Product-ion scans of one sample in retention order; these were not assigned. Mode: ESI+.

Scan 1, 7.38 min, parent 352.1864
major, 25-100% at m/z 179.116 193.096 235.108.
moderate, 5-25% at m/z 140.029 175.087 194.098.
minor, 0-5% at m/z 120.081 122.022 147.075 165.066 170.062 172.113 180.043 213.066 236.098 265.096 346.149.

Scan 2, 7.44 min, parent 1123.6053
major, 25-100% at m/z 295.165 344.180 392.216 472.240 511.288 539.285 540.284 583.322 652.370 653.373 780.431.
moderate, 5-25% at m/z 227.101 247.124 314.184 342.186 345.182 393.215 454.231 455.213 455.264 472.289 473.239 486.270 512.291 541.290 584.327 585.322 781.432.
minor, 0-5% at m/z 229.123 230.116 296.166 625.383 654.376 669.407 782.439 926.502.

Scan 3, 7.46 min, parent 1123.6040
major, 25-100% at m/z 295.164 344.180 392.216 472.239 511.292 539.287 540.291 583.322 652.371 653.373 780.430.
moderate, 5-25% at m/z 227.100 296.168 314.186 342.180 345.185 393.220 427.268 454.230 455.224 455.263 472.289 473.245 512.295 584.325 585.323 624.377 654.376 669.391 781.430 926.502.
minor, 0-5% at m/z 229.116 245.113 456.261 486.269 541.286.

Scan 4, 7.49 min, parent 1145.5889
major, 25-100% at m/z 1145.590.
moderate, 5-25% at m/z 244.128 344.179 539.287 540.293 583.326 652.371 653.371 780.425.
minor, 0-5% at m/z 229.115 229.165 245.113 295.167 314.174 326.211 327.211 342.189 392.217 393.220 418.203 430.285 441.244 445.193 455.271 470.280 472.242 473.233 494.241 512.297 541.299 584.323 585.321 624.325 654.373 655.380 781.437.

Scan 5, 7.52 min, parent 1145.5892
major, 25-100% at m/z 1145.590.
moderate, 5-25% at m/z 133.062 165.102 183.148 227.141 229.156 244.124 245.107 246.115 295.161 314.166 344.179 392.202 437.168 439.282 440.209 440.246 454.226 476.214 483.201 484.207 489.237 535.318 539.286 540.274 555.321 583.319 588.314 652.376 653.373 781.435 786.360 827.433 857.321 923.950 927.507.

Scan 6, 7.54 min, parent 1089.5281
major, 25-100% at m/z 261.122 376.183 377.190 454.190 601.256 602.260 714.347.
moderate, 5-25% at m/z 116.071 229.152 233.126 234.133 244.090 244.132 245.115 262.123 279.130 326.208 343.164 344.189 374.208 375.205 383.227 426.196 440.244 455.200 489.276 493.277 573.279 583.251 583.321 584.249 715.354 716.347 811.404 827.414.
minor, 0-5% at m/z 360.188.

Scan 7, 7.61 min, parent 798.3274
major, 25-100% at m/z 459.188 798.330.
moderate, 5-25% at m/z 169.137 171.075 183.149 203.100 204.105 229.100 229.151 244.128 245.112 295.167 328.167 335.149 360.199 437.194 460.193 461.199 473.277 528.212 539.171 574.212 575.210 795.343.
minor, 0-5% at m/z 169.098 230.104 263.138 283.139 296.198 343.199 364.152 382.147 392.208 411.211 439.196 796.418.

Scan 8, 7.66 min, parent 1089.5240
major, 25-100% at m/z 233.126 261.122 376.182 377.190 454.193 601.261 714.348.
moderate, 5-25% at m/z 183.148 199.110 211.144 217.137 227.110 229.155 244.126 245.113 262.127 279.131 326.210 343.165 344.175 383.236 391.163 441.254 455.191 489.278 573.258 574.249 602.265 603.252 715.346 974.468.
minor, 0-5% at m/z 116.065 230.113 246.116 280.129 716.340.

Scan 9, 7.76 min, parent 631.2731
major, 25-100% at m/z 229.096 258.107.
moderate, 5-25% at m/z 147.076 183.091 184.074 188.067 229.153 230.097 241.081 276.118 485.204.
minor, 0-5% at m/z 130.069 154.104 159.093 171.087 173.093 183.147 185.081 203.139 211.144 223.068 223.103 227.096 231.116 231.152 240.098 245.102 255.150 263.138 283.142 302.177 340.153 351.220 356.169 375.193 388.184.

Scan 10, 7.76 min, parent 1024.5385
major, 25-100% at m/z 245.112 295.167 392.214 511.290 539.288 583.326 652.371.
moderate, 5-25% at m/z 209.091 211.142 229.154 244.130 246.111 261.123 263.138 296.164 314.185 315.184 342.178 355.162 356.140 373.174 374.169 393.221 427.259 455.277 456.267 486.267 512.303 540.287 541.291 584.325 653.374 654.375 780.426 781.445 827.432.

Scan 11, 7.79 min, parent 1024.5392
major, 25-100% at m/z 245.113 295.164 314.182 392.215 511.288 539.287 540.291 583.328 652.371 653.375.
moderate, 5-25% at m/z 148.059 209.087 244.125 246.115 296.166 342.184 355.163 356.149 357.157 373.173 393.217 427.265 455.271 472.297 486.258 512.295 541.296 549.243 584.323 585.325 625.374 654.373 780.435 781.445 827.440 828.434.

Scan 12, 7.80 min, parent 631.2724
major, 25-100% at m/z 184.076 229.096.
moderate, 5-25% at m/z 183.091 185.077 188.070 229.152 230.099 231.103 241.083 245.116 258.111 276.123.
minor, 0-5% at m/z 130.060 147.077 156.077 159.096 183.148 201.119 211.146 212.148 223.107 227.106 228.057 240.094 242.088 244.130 255.149 257.091 259.109 263.099 269.120 283.146 328.166 356.167 393.130 409.233.

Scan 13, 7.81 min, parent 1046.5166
major, 25-100% at m/z 1046.520.
moderate, 5-25% at m/z 229.155 244.129 245.114 344.183 373.169 392.221 530.247 539.289 541.292 653.376.
minor, 0-5% at m/z 227.099 230.153 296.172 326.200 357.185 374.169 383.226 393.223 415.253 428.204 440.248 453.241 469.229 511.299 540.294 555.327 583.315 584.328 597.292 614.192 652.376 677.261 780.423 781.437 827.441.

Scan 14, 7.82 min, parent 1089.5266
major, 25-100% at m/z 261.121 376.186 454.192 601.268 602.266 714.345.
moderate, 5-25% at m/z 229.155 230.112 233.130 234.125 244.129 245.116 262.124 279.130 344.172 358.209 374.191 377.191 455.195 489.272 490.263 573.271 575.286 584.259 715.353.
minor, 0-5% at m/z 211.143 213.124 217.088 292.129 345.187 360.193 373.182 375.208 583.253 584.226 686.350.

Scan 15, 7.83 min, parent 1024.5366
major, 25-100% at m/z 245.113 295.165 373.169 392.216 511.290 539.287 540.290 583.322 652.370 653.371.
moderate, 5-25% at m/z 296.163 314.185 342.178 355.161 356.148 393.219 427.265 455.263 472.291 486.252 512.297 541.291 584.327 624.380 669.401 780.434 781.440 827.440.
minor, 0-5% at m/z 148.058 209.092 242.150 246.114 394.224 469.225 654.369 670.396.

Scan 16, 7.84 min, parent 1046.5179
major, 25-100% at m/z 1046.519.
moderate, 5-25% at m/z 245.108 295.164 583.325 652.367.
minor, 0-5% at m/z 212.104 217.106 227.102 229.153 230.106 244.136 246.121 267.132 283.146 284.124 296.170 315.175 317.137 344.178 373.169 392.219 393.221 455.255 495.174 539.270 540.292 584.320 585.312 653.382 654.372 780.425 781.437 827.442 828.435 917.481 1044.524.

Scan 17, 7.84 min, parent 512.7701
major, 25-100% at m/z 245.115 295.165.
moderate, 5-25% at m/z 101.071 120.082 130.055 170.120 217.133 226.118 227.108 233.164 246.124 255.142 283.130 296.166 314.183 342.175 355.157 358.214 375.241 392.214 393.217 427.261 455.261 456.261 472.295 486.270.
minor, 0-5% at m/z 218.137 247.114 255.112 266.131 267.188 288.097 343.173 359.215 363.183 389.224.

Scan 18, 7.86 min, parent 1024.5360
major, 25-100% at m/z 245.111 295.165 392.216 511.289 539.285 540.289 583.324 652.369.
moderate, 5-25% at m/z 148.061 209.093 296.170 314.185 315.189 342.179 355.160 356.145 373.172 374.172 393.221 427.269 455.260 456.266 486.266 512.292 541.291 584.326 624.380 653.372 654.374 669.401 780.429 781.445 827.433.
minor, 0-5% at m/z 246.115 472.290 828.427.

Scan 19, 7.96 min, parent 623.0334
major, 25-100% at m/z 477.992 540.005 558.014 623.034.
moderate, 5-25% at m/z 125.990 167.997 174.127 229.152 244.131 274.933 289.939 290.005 290.941 292.923 311.943 331.952 332.956 349.964 352.946 353.957 391.975 393.968 413.975 415.970 455.984 457.985 462.201 475.988 541.001 541.037.
minor, 0-5% at m/z 269.166 291.936 351.966 373.959 494.008 495.992.

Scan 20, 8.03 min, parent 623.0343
major, 25-100% at m/z 477.992 540.006 558.021 623.034.
moderate, 5-25% at m/z 125.991 229.153 230.113 243.130 245.117 267.940 289.941 329.959 331.953 351.957 352.949 353.945 393.974 394.973 395.972 413.977 415.971 455.988 476.000 541.008.
minor, 0-5% at m/z 197.127 211.143 229.048 291.948 333.950 336.941 354.943 373.965 391.972 457.973 496.000 542.017.

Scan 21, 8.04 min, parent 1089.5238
major, 25-100% at m/z 233.129 261.124 376.187 454.192 601.258 714.340 715.345.
moderate, 5-25% at m/z 129.060 155.083 211.151 229.157 230.110 230.172 244.131 245.117 261.094 262.127 279.127 326.209 332.148 344.176 374.172 377.189 440.259 455.194 489.269 493.247 555.269 573.259 584.346 602.266 603.262 604.283 696.349 974.478 1087.488.

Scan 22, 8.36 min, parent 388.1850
major, 25-100% at m/z 183.091 184.075 185.078 229.095.
moderate, 5-25% at m/z 100.074 112.960 116.077 130.061 155.042 157.085 159.095 168.081 170.099 176.074 183.022 185.105 186.076 188.071 189.079 202.005 211.086 212.063 213.054 213.086 213.109 215.078 227.118 230.097 241.089 255.169 274.123 293.073 323.134 325.147 331.153 353.147.

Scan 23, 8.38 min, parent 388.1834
major, 25-100% at m/z 184.074 229.095.
moderate, 5-25% at m/z 110.939 120.079 130.063 146.059 156.083 175.078 183.089 185.081 188.073 211.094 230.099 240.071 371.166.
minor, 0-5% at m/z 124.038 129.076 146.014 157.067 170.113 186.102 189.991 212.094 213.126 219.157 228.100 281.159.

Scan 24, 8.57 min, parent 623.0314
major, 25-100% at m/z 477.989 540.003 558.016 623.033.
moderate, 5-25% at m/z 125.994 204.971 229.154 248.978 287.941 289.947 291.936 331.956 351.960 393.970 395.958 413.975 415.970 455.989 457.987 475.993 541.002 602.026.
minor, 0-5% at m/z 168.002 185.090 199.089 274.928 311.951 329.956 333.950 352.951 373.964 457.000 539.934 542.013 577.322 620.204.

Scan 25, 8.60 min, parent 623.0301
major, 25-100% at m/z 393.967 455.989 477.988 540.004 558.020 623.029.
moderate, 5-25% at m/z 168.000 186.125 204.974 243.945 244.124 245.117 287.948 288.929 289.949 291.944 329.960 331.955 351.958 372.943 413.973 415.976 457.980 475.994 478.970 495.998 541.005.
minor, 0-5% at m/z 122.042 211.141 253.132 264.107 283.127 290.925 310.932 373.972 492.229.

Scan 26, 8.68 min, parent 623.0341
major, 25-100% at m/z 322.100 477.986 540.005 623.034.
moderate, 5-25% at m/z 136.075 211.141 219.131 229.160 229.925 247.934 267.936 269.939 285.947 289.939 311.949 331.952 344.094 351.958 352.942 353.954 364.164 369.206 373.964 393.971 395.968 413.977 415.965 416.958 455.986 457.983 475.988 478.983 541.014 558.019.
minor, 0-5% at m/z 250.105 467.176.

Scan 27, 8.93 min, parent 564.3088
major, 25-100% at m/z 245.109 281.291 282.278 299.305 310.310 327.332 342.184.
moderate, 5-25% at m/z 103.055 112.037 116.072 155.121 159.087 160.059 166.053 176.145 191.064 195.114 196.086 207.142 218.037 273.085 274.111 283.282 295.181 299.114 304.052 309.326 311.317 330.210 359.145 375.234 447.148 455.273 555.329.

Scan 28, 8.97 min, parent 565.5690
major, 25-100% at m/z 176.144 245.120 282.276 310.309.
moderate, 5-25% at m/z 116.070 130.061 171.081 174.131 175.128 183.108 201.142 210.047 210.096 211.099 217.142 218.140 229.149 249.063 259.110 272.080 281.298 283.279 299.302 309.324 311.314 323.131 327.333 342.163 357.136 375.230 408.226 427.283 432.183 455.261 563.166 563.277.

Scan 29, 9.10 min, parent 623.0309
major, 25-100% at m/z 477.988 540.012 623.035.
moderate, 5-25% at m/z 164.932 167.999 229.158 243.949 269.942 287.951 290.005 290.929 303.202 311.943 331.949 351.962 352.926 393.970 395.968 413.977 415.972 455.984 475.990 478.989 493.991 541.006 558.015 559.024 621.412.
minor, 0-5% at m/z 150.061 245.934 247.930 267.945 309.951 416.948 457.991 476.996.

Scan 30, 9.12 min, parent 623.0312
major, 25-100% at m/z 393.969 413.972 455.986 477.986 540.008 558.018 623.034.
moderate, 5-25% at m/z 147.073 176.062 183.949 204.974 208.963 212.918 228.088 229.153 269.938 274.929 287.939 289.920 289.936 290.927 291.936 329.952 331.949 333.957 336.955 351.961 352.956 373.958 395.966 415.968 475.998 476.989 478.980 494.006 541.008.

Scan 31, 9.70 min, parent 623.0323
major, 25-100% at m/z 455.982 540.007 558.018 623.037.
moderate, 5-25% at m/z 176.064 184.071 198.996 229.155 234.010 274.937 283.124 289.939 290.926 325.118 329.956 351.959 373.960 393.972 411.971 413.978 415.976 457.984 475.987 477.994 479.000 541.006.
minor, 0-5% at m/z 96.051 168.004 227.948 232.988 285.961 303.181 371.968 416.960 509.169 621.282.

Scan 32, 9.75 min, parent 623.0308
major, 25-100% at m/z 393.969 475.992 477.985 540.007 558.018 623.033.
moderate, 5-25% at m/z 206.981 229.154 234.011 243.937 248.982 265.940 276.888 288.922 291.943 293.093 329.957 331.959 332.955 333.944 351.954 352.925 371.970 373.964 379.162 387.172 411.977 413.975 415.968 439.196 455.988 457.985 541.012 561.010 602.017 621.264.

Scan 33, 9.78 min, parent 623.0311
major, 25-100% at m/z 393.968 455.983 475.994 477.989 540.007 558.018 623.037.
moderate, 5-25% at m/z 99.996 120.080 201.090 204.107 229.159 234.013 269.936 274.926 287.947 289.953 291.937 305.131 309.949 326.204 331.954 340.353 347.074 351.955 353.950 394.977 395.969 401.007 411.980 413.975 415.968 457.976 458.986 541.019 580.270.

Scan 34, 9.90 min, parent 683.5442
major, 25-100% at m/z 353.266.
moderate, 5-25% at m/z 175.074 211.140 215.147 223.110 282.277 297.067 310.123 320.056 340.154 351.128 354.263 357.167 495.266 551.320 607.405 608.383 609.412.
minor, 0-5% at m/z 124.037 217.056 244.133 273.148 317.089 323.099 340.028 351.154 366.165 552.328 574.183 680.369.

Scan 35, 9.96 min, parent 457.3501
major, 25-100% at m/z 457.347.
moderate, 5-25% at m/z 183.089 213.091 455.270 455.306.
minor, 0-5% at m/z 137.132 174.048 188.072 191.081 201.071 203.118 208.117 220.062 227.201 231.068 236.078 238.123 255.102 262.125 264.077 280.158 294.006 303.166 322.076 324.103 324.135 382.168 455.175 455.222.

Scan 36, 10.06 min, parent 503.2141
major, 25-100% at m/z 184.074 229.095 501.374.
moderate, 5-25% at m/z 122.100 130.055 136.080 179.030 183.088 185.081 188.068 191.041 195.118 199.112 209.057 214.105 230.105 237.050 245.094 255.155 257.097 283.144 338.172 417.161 442.161 501.253.
minor, 0-5% at m/z 156.079 176.064 188.046 196.079 243.043 273.122 321.129 327.134 336.178 340.270 359.139.

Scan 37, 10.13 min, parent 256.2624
major, 25-100% at m/z 212.128 256.260.
moderate, 5-25% at m/z 102.093 111.086 144.140 149.100 155.066 158.151 167.143 174.107 182.112 183.050 199.098 210.111 211.087 213.113 229.061 230.062.
minor, 0-5% at m/z 130.118 132.064 210.077.

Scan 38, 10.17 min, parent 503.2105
major, 25-100% at m/z 130.064 183.091 184.076 229.095.
moderate, 5-25% at m/z 144.082 159.089 175.116 185.076 188.069 209.056 210.061 230.097 237.051 248.135 255.147 283.139 501.295.
minor, 0-5% at m/z 128.062 141.102 189.076 192.047 194.059 199.110 213.089 226.084 228.074 232.996 252.146 256.147 265.132 267.097 283.244 304.066 330.099 334.248 459.142.

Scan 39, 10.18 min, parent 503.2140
major, 25-100% at m/z 184.077 229.096.
moderate, 5-25% at m/z 183.091 185.076 209.057.
minor, 0-5% at m/z 105.071 120.079 144.081 148.936 155.072 157.066 159.090 175.027 188.073 191.018 209.095 211.136 230.100 235.145 237.044 247.128 249.165 252.108 255.146 257.096 265.136 269.110 271.065 331.110 400.141 402.168 419.066 461.246 501.396.

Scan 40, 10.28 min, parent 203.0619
major, 25-100% at m/z 203.062.
moderate, 5-25% at m/z 131.073 144.058 145.073 159.087 163.037 163.097 164.040 169.089 188.042.

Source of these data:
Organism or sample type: Staphylococcus aureus
MS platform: maXis
Preparation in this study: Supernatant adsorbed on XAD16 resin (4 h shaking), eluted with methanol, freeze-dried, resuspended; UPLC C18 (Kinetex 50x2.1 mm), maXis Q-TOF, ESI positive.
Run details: setting: anaerobic culture; strain: JE2; material: culture supernatant XAD16 extract; method: C18 reversed phase, ESI positive, maXis Q-TOF; treatment: monoculture; medium: BHI liquid medium
Study: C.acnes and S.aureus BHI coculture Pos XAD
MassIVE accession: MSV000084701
